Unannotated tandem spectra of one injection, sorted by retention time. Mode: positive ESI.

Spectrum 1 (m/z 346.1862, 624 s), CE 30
| m/z | rel. int. |
|---|---|
| 88.112 | 999 |
| 97.065 | 724 |

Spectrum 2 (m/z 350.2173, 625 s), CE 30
| m/z | rel. int. |
|---|---|
| 180.109 | 999 |
| 127.878 | 931 |
| 120.301 | 892 |
| 152.445 | 835 |
| 61.116 | 819 |
| 190.258 | 804 |
| 86.714 | 800 |
| 187.239 | 793 |
| 76.758 | 788 |
| 228.313 | 785 |
| 106.193 | 783 |
| 57.239 | 765 |
| 63.681 | 712 |

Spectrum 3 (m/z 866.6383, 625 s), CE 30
| m/z | rel. int. |
|---|---|
| 184.073 | 999 |
| 808.592 | 65 |

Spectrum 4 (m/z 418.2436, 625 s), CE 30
| m/z | rel. int. |
|---|---|
| 88.112 | 999 |
| 74.096 | 688 |
| 161.291 | 439 |

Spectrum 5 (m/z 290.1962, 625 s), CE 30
| m/z | rel. int. |
|---|---|
| 169.086 | 999 |
| 56.523 | 496 |
| 82.718 | 453 |
| 100.438 | 452 |
| 73.632 | 450 |
| 71.865 | 420 |
| 72.070 | 417 |
| 117.244 | 410 |
| 74.401 | 396 |

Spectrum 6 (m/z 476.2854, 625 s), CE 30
| m/z | rel. int. |
|---|---|
| 59.060 | 999 |
| 88.112 | 793 |
| 82.054 | 636 |
| 426.078 | 626 |
| 144.858 | 591 |
| 247.275 | 576 |

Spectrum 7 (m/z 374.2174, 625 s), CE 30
| m/z | rel. int. |
|---|---|
| 88.112 | 999 |
| 74.096 | 498 |
| 55.653 | 385 |
| 82.369 | 369 |
| 220.046 | 358 |
| 65.348 | 320 |

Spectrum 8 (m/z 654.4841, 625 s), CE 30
| m/z | rel. int. |
|---|---|
| 340.321 | 999 |
| 283.263 | 300 |
| 422.403 | 255 |
| 443.121 | 143 |
| 104.867 | 128 |
| 330.357 | 116 |
| 178.913 | 109 |

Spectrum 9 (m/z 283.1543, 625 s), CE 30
| m/z | rel. int. |
|---|---|
| 185.075 | 999 |
| 100.067 | 968 |
| 278.737 | 956 |
| 70.038 | 917 |
| 169.186 | 908 |
| 232.856 | 897 |
| 283.150 | 872 |
| 182.952 | 863 |
| 67.004 | 851 |
| 78.875 | 842 |
| 199.876 | 828 |
| 107.103 | 821 |
| 99.854 | 818 |
| 247.257 | 815 |
| 141.094 | 812 |
| 202.818 | 808 |
| 247.785 | 794 |
| 80.107 | 792 |
| 247.169 | 756 |
| 244.159 | 750 |
| 254.909 | 747 |
| 145.973 | 743 |

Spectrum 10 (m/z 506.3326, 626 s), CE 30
| m/z | rel. int. |
|---|---|
| 88.112 | 999 |
| 97.065 | 435 |
| 74.097 | 295 |
| 425.445 | 281 |

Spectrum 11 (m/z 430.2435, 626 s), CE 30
| m/z | rel. int. |
|---|---|
| 88.112 | 999 |
| 81.361 | 305 |
| 203.747 | 298 |
| 109.213 | 295 |
| 150.254 | 290 |
| 110.256 | 276 |
| 99.704 | 273 |
| 83.344 | 265 |
| 115.019 | 256 |

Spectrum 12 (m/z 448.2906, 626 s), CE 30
| m/z | rel. int. |
|---|---|
| 88.112 | 999 |
| 59.060 | 217 |
| 89.013 | 192 |
| 312.051 | 169 |

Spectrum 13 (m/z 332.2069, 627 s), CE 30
| m/z | rel. int. |
|---|---|
| 88.112 | 999 |
| 254.686 | 582 |
| 111.080 | 519 |
| 209.117 | 467 |
| 64.125 | 450 |

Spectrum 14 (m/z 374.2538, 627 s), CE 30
| m/z | rel. int. |
|---|---|
| 88.112 | 999 |
| 99.044 | 443 |
| 52.929 | 320 |
| 153.109 | 313 |
| 60.032 | 287 |

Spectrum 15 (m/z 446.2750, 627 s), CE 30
| m/z | rel. int. |
|---|---|
| 88.112 | 999 |
| 74.891 | 191 |
| 221.267 | 190 |
| 62.943 | 190 |

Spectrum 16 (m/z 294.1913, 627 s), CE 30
| m/z | rel. int. |
|---|---|
| 122.316 | 999 |
| 99.713 | 900 |
| 167.053 | 885 |
| 186.130 | 851 |
| 284.883 | 833 |
| 131.616 | 815 |

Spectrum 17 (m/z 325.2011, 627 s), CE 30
| m/z | rel. int. |
|---|---|
| 251.848 | 999 |
| 121.102 | 982 |
| 97.066 | 969 |
| 182.157 | 935 |
| 52.049 | 933 |
| 239.282 | 928 |
| 134.845 | 812 |

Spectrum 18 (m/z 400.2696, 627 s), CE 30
| m/z | rel. int. |
|---|---|
| 88.112 | 999 |
| 283.717 | 323 |
| 82.827 | 307 |
| 53.787 | 292 |
| 64.693 | 291 |
| 90.329 | 290 |
| 72.814 | 279 |

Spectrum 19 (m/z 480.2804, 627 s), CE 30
| m/z | rel. int. |
|---|---|
| 88.112 | 999 |
| 71.336 | 669 |
| 146.805 | 654 |
| 105.547 | 500 |
| 52.607 | 491 |
| 95.076 | 483 |
| 58.938 | 445 |

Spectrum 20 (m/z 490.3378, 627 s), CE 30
| m/z | rel. int. |
|---|---|
| 88.112 | 999 |
| 428.902 | 422 |
| 59.060 | 407 |
| 53.963 | 339 |

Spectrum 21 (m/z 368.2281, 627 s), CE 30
| m/z | rel. int. |
|---|---|
| 88.113 | 999 |
| 139.428 | 752 |

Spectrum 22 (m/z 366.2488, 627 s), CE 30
| m/z | rel. int. |
|---|---|
| 304.155 | 999 |
| 115.714 | 983 |
| 191.178 | 953 |
| 161.235 | 935 |
| 103.383 | 837 |
| 353.989 | 794 |

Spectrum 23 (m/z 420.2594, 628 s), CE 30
| m/z | rel. int. |
|---|---|
| 59.060 | 999 |
| 123.080 | 867 |
| 99.080 | 724 |
| 402.199 | 721 |
| 113.059 | 648 |

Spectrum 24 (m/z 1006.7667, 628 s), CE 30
| m/z | rel. int. |
|---|---|
| 1006.768 | 999 |
| 340.322 | 501 |
| 385.271 | 238 |
| 705.575 | 104 |
| 123.117 | 100 |
| 202.108 | 79 |
| 283.263 | 57 |
| 585.392 | 56 |
| 577.488 | 50 |
| 192.952 | 46 |

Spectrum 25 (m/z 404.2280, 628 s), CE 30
| m/z | rel. int. |
|---|---|
| 88.112 | 999 |
| 58.972 | 329 |
| 153.804 | 275 |
| 335.916 | 264 |
| 58.085 | 250 |

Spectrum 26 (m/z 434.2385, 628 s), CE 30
| m/z | rel. int. |
|---|---|
| 88.112 | 999 |
| 74.096 | 571 |
| 404.079 | 430 |
| 53.064 | 422 |
| 97.065 | 395 |

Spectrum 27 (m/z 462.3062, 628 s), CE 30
| m/z | rel. int. |
|---|---|
| 88.112 | 999 |
| 102.128 | 702 |
| 59.060 | 474 |
| 281.176 | 317 |
| 139.011 | 316 |
| 99.112 | 288 |
| 90.953 | 259 |

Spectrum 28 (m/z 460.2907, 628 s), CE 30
| m/z | rel. int. |
|---|---|
| 88.112 | 999 |
| 119.086 | 970 |
| 159.065 | 901 |
| 383.313 | 758 |
| 102.128 | 567 |
| 64.904 | 391 |
| 180.778 | 385 |
| 74.097 | 385 |

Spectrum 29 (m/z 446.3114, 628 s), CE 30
| m/z | rel. int. |
|---|---|
| 88.112 | 999 |
| 102.127 | 287 |
| 222.798 | 221 |
| 68.972 | 216 |

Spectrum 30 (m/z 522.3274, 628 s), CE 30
| m/z | rel. int. |
|---|---|
| 277.105 | 999 |
| 353.791 | 918 |
| 88.112 | 905 |
| 245.058 | 846 |

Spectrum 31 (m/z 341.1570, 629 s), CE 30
| m/z | rel. int. |
|---|---|
| 341.154 | 999 |
| 97.065 | 599 |
| 257.043 | 533 |
| 107.038 | 490 |

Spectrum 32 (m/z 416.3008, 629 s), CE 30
| m/z | rel. int. |
|---|---|
| 88.112 | 999 |
| 60.851 | 374 |
| 221.444 | 366 |
| 90.338 | 365 |
| 65.511 | 324 |
| 59.106 | 315 |
| 375.093 | 301 |

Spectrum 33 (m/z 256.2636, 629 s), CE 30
| m/z | rel. int. |
|---|---|
| 256.264 | 999 |
| 111.044 | 168 |
| 157.082 | 168 |
| 59.921 | 146 |
| 71.049 | 120 |

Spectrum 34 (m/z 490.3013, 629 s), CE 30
| m/z | rel. int. |
|---|---|
| 88.112 | 999 |
| 59.060 | 358 |
| 241.470 | 337 |
| 322.479 | 322 |
| 73.131 | 313 |
| 54.178 | 306 |
| 165.558 | 291 |
| 187.319 | 282 |
| 72.771 | 268 |
| 91.219 | 257 |

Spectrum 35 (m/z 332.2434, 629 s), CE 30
| m/z | rel. int. |
|---|---|
| 88.112 | 999 |
| 142.046 | 555 |
| 52.677 | 524 |
| 101.487 | 520 |

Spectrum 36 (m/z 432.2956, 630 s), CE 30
| m/z | rel. int. |
|---|---|
| 88.112 | 999 |
| 331.559 | 216 |
| 167.123 | 205 |
| 184.749 | 185 |

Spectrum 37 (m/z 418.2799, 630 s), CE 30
| m/z | rel. int. |
|---|---|
| 88.112 | 999 |
| 69.953 | 415 |
| 59.060 | 388 |
| 79.046 | 365 |

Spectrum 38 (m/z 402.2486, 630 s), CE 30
| m/z | rel. int. |
|---|---|
| 88.112 | 999 |
| 102.127 | 429 |
| 355.179 | 304 |
| 314.126 | 264 |
| 130.877 | 245 |

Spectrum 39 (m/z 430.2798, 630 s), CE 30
| m/z | rel. int. |
|---|---|
| 88.112 | 999 |
| 102.128 | 317 |
| 90.168 | 264 |
| 54.096 | 254 |
| 63.473 | 250 |
| 77.674 | 241 |

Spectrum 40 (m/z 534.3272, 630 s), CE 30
| m/z | rel. int. |
|---|---|
| 88.112 | 999 |
| 59.060 | 883 |
| 68.944 | 767 |
| 361.733 | 633 |

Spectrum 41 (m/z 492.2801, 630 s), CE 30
| m/z | rel. int. |
|---|---|
| 102.128 | 999 |
| 88.112 | 677 |
| 167.076 | 347 |
| 233.258 | 340 |
| 82.043 | 319 |
| 123.080 | 297 |

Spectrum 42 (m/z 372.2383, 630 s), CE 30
| m/z | rel. int. |
|---|---|
| 88.112 | 999 |
| 74.097 | 261 |
| 131.937 | 216 |
| 177.883 | 211 |

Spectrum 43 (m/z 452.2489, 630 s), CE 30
| m/z | rel. int. |
|---|---|
| 401.100 | 999 |
| 399.471 | 893 |
| 424.078 | 818 |
| 77.958 | 761 |

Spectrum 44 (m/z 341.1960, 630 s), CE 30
| m/z | rel. int. |
|---|---|
| 209.079 | 999 |
| 99.204 | 925 |
| 278.677 | 850 |
| 220.644 | 784 |
| 118.344 | 780 |
| 335.934 | 775 |
| 69.298 | 768 |

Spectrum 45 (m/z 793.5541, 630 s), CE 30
| m/z | rel. int. |
|---|---|
| 184.073 | 999 |
| 146.982 | 582 |
| 610.488 | 396 |
| 734.484 | 190 |
| 793.549 | 175 |
| 86.096 | 175 |
| 588.505 | 148 |
| 609.485 | 124 |
| 184.052 | 39 |
| 587.501 | 31 |
| 733.484 | 30 |

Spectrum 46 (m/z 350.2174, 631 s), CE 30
| m/z | rel. int. |
|---|---|
| 286.459 | 999 |
| 55.021 | 797 |

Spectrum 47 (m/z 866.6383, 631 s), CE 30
| m/z | rel. int. |
|---|---|
| 184.073 | 999 |
| 420.799 | 69 |
| 632.338 | 67 |
| 227.957 | 64 |

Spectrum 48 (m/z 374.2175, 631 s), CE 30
| m/z | rel. int. |
|---|---|
| 88.112 | 999 |
| 74.096 | 311 |
| 265.690 | 276 |
| 170.553 | 264 |
| 226.416 | 249 |
| 73.452 | 236 |

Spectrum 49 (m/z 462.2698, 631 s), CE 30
| m/z | rel. int. |
|---|---|
| 88.112 | 999 |
| 348.196 | 331 |
| 162.118 | 314 |
| 102.127 | 305 |

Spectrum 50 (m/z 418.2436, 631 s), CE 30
| m/z | rel. int. |
|---|---|
| 88.112 | 999 |
| 103.003 | 507 |
| 52.420 | 499 |
| 68.122 | 496 |
| 124.197 | 492 |
| 112.670 | 489 |
| 342.591 | 487 |
| 61.192 | 480 |

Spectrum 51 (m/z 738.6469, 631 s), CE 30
| m/z | rel. int. |
|---|---|
| 184.073 | 999 |

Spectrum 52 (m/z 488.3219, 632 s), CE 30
| m/z | rel. int. |
|---|---|
| 88.112 | 999 |
| 59.060 | 548 |
| 222.364 | 473 |
| 90.229 | 440 |
| 56.167 | 419 |
| 98.496 | 413 |
| 175.383 | 412 |
| 101.323 | 401 |
| 73.104 | 395 |
| 222.656 | 367 |

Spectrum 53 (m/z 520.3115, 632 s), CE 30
| m/z | rel. int. |
|---|---|
| 88.112 | 999 |
| 95.111 | 882 |
| 117.163 | 838 |
| 60.451 | 836 |
| 343.545 | 830 |
| 350.089 | 794 |
| 138.545 | 760 |
| 149.780 | 718 |

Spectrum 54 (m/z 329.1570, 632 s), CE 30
| m/z | rel. int. |
|---|---|
| 297.740 | 999 |
| 217.758 | 994 |
| 93.068 | 953 |
| 246.303 | 924 |

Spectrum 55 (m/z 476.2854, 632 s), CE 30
| m/z | rel. int. |
|---|---|
| 110.782 | 999 |
| 71.715 | 903 |
| 230.810 | 879 |

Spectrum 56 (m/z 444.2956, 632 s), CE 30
| m/z | rel. int. |
|---|---|
| 88.112 | 999 |
| 59.061 | 681 |
| 102.128 | 672 |
| 173.794 | 635 |
| 58.069 | 546 |

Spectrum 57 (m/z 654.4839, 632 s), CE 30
| m/z | rel. int. |
|---|---|
| 340.322 | 999 |
| 283.263 | 155 |
| 366.339 | 106 |
| 654.491 | 94 |
| 257.227 | 85 |
| 133.077 | 81 |

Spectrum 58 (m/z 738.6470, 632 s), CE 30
| m/z | rel. int. |
|---|---|
| 184.073 | 999 |
| 185.077 | 121 |
| 86.096 | 31 |

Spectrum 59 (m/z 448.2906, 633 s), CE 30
| m/z | rel. int. |
|---|---|
| 88.112 | 999 |
| 97.065 | 330 |
| 62.075 | 263 |

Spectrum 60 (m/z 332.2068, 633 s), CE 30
| m/z | rel. int. |
|---|---|
| 169.087 | 999 |
| 88.112 | 986 |
| 92.041 | 798 |
| 270.950 | 637 |

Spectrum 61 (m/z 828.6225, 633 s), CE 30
| m/z | rel. int. |
|---|---|
| 184.073 | 999 |
| 770.571 | 75 |

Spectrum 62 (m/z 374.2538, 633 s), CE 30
| m/z | rel. int. |
|---|---|
| 88.112 | 999 |
| 252.335 | 511 |
| 334.598 | 469 |
| 61.482 | 444 |
| 343.659 | 416 |

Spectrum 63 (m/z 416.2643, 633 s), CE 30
| m/z | rel. int. |
|---|---|
| 88.112 | 999 |
| 248.959 | 400 |
| 84.206 | 397 |
| 250.527 | 359 |

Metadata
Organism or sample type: Caenorhabditis elegans
Mass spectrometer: Thermo Orbitrap ID-X Tribrid
Method: positive mode lipidomics, C18
Time: day 1 adult
Material: whole worms (day 1 adults)
Genotype: osm-8(dr170) mutant
Medium: NGM plates with OP50, 51 mM NaCl
Sample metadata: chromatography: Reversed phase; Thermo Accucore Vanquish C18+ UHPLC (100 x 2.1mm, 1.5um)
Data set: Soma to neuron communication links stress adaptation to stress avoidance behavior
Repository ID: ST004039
